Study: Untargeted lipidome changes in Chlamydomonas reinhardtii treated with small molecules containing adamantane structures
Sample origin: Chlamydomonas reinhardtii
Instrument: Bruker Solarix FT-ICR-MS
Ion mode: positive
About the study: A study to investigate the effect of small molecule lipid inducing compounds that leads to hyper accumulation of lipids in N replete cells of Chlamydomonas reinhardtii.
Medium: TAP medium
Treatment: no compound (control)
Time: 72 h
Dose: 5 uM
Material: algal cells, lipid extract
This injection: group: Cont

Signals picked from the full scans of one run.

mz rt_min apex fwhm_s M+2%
601.396 18.12 1.1e7 31 -
734.417 19.37 1.1e7 12 11
760.458 20.61 1.4e7 12 -
760.370 20.61 9.4e6 11 -
924.377 20.65 9.6e6 11 -
924.534 20.66 1.2e7 8 -
1511.797 20.91 1.0e7 5 48
254.169 20.91 9.7e6 7 -
762.386 20.92 8.7e7 36 -
763.478 20.93 7.1e7 5 -
1511.887 20.95 1.1e7 17 45
926.561 20.97 1.5e7 7 18
763.389 20.98 5.1e7 33 -
754.470 20.98 1.4e7 12 17
762.576 20.98 1.2e7 4 -
926.464 20.98 1.0e7 7 22
1508.849 20.99 6.4e7 6 -
803.527 20.99 9.4e6 17 -
381.258 21.01 2.8e7 9 -
583.414 21.01 1.7e7 15 -
583.428 21.01 1.1e7 25 -
754.533 21.01 1.0e7 11 -
190.623 21.01 9.8e6 5 -
762.447 21.02 8.8e8 20 -
762.499 21.02 2.3e8 27 15
763.440 21.02 2.1e8 21 -
1506.949 21.02 2.0e8 25 59
381.243 21.02 1.4e8 19 -
381.228 21.02 7.9e7 31 -
1508.788 21.02 5.5e7 6 -
254.173 21.02 3.3e7 22 -
254.181 21.02 2.6e7 19 -
254.166 21.02 2.5e7 18 -
190.626 21.02 1.9e7 19 -
254.160 21.02 1.4e7 27 -
190.633 21.02 9.9e6 18 -
254.154 21.02 9.9e6 21 -
754.424 21.04 9.2e6 23 -
190.623 21.04 8.6e6 17 -
381.271 21.06 3.2e7 14 -
2252.600 21.09 1.5e7 7 -
2252.580 21.10 1.4e7 8 -
254.499 21.11 8.6e6 5 -
2253.139 21.12 3.0e7 6 -
753.553 21.12 8.6e6 20 -
2251.284 21.13 2.5e7 19 -
1506.499 21.14 7.5e7 26 47
753.383 21.14 4.2e7 22 -
1507.796 21.19 1.7e8 17 -
1506.668 21.19 1.3e8 18 43
1506.290 21.19 3.5e7 17 -
753.427 21.19 2.5e7 17 -
753.460 21.19 2.1e7 21 -
2251.826 21.19 1.1e7 18 -
753.494 21.19 9.2e6 22 -
1508.337 21.19 8.9e6 7 -
1506.843 21.20 1.9e8 13 -
1508.179 21.20 1.1e7 12 -
381.261 21.21 2.9e7 7 -
1508.785 21.23 5.2e7 5 -
803.452 21.23 1.3e7 27 -
803.502 21.23 1.2e7 22 -
254.499 21.23 9.6e6 6 -
803.529 21.24 8.4e6 9 -
762.347 21.26 5.3e7 6 -
762.474 21.28 2.8e8 5 -
1509.953 21.28 4.7e7 32 -
381.248 21.28 2.9e7 5 -
1509.502 21.28 1.3e7 36 -
1511.886 21.30 1.2e7 7 48
1511.794 21.31 9.5e6 7 68
1508.848 21.32 6.9e7 5 -
1509.707 21.37 1.2e7 11 -
952.572 21.40 8.3e6 10 23
382.245 21.45 9.6e6 9 -
764.441 21.47 5.7e7 9 -
1510.955 21.47 5.2e7 11 -
1510.713 21.47 2.0e7 9 45
1510.515 21.47 2.0e7 11 44
766.496 21.47 1.1e7 7 -
798.538 21.49 8.4e6 13 -
738.449 21.63 8.1e6 10 -
738.478 21.67 9.4e6 8 13
928.533 21.69 4.4e7 5 -
738.500 21.69 8.9e6 7 13
928.407 21.70 2.6e7 10 17
464.254 21.70 1.1e7 11 -
928.573 21.71 5.6e7 9 18
1484.948 21.71 9.6e6 11 52
928.473 21.72 2.8e7 8 18
1675.017 21.72 1.7e7 11 54
724.500 21.73 1.9e7 17 14
1510.729 21.74 2.5e7 4 -
1510.865 21.77 1.1e8 10 47
1674.892 21.77 1.3e7 5 57
724.470 21.77 9.8e6 11 -
1515.915 21.77 9.0e6 13 40
764.402 21.78 8.4e7 18 -
765.520 21.78 7.1e7 14 -
755.482 21.78 8.2e6 10 -
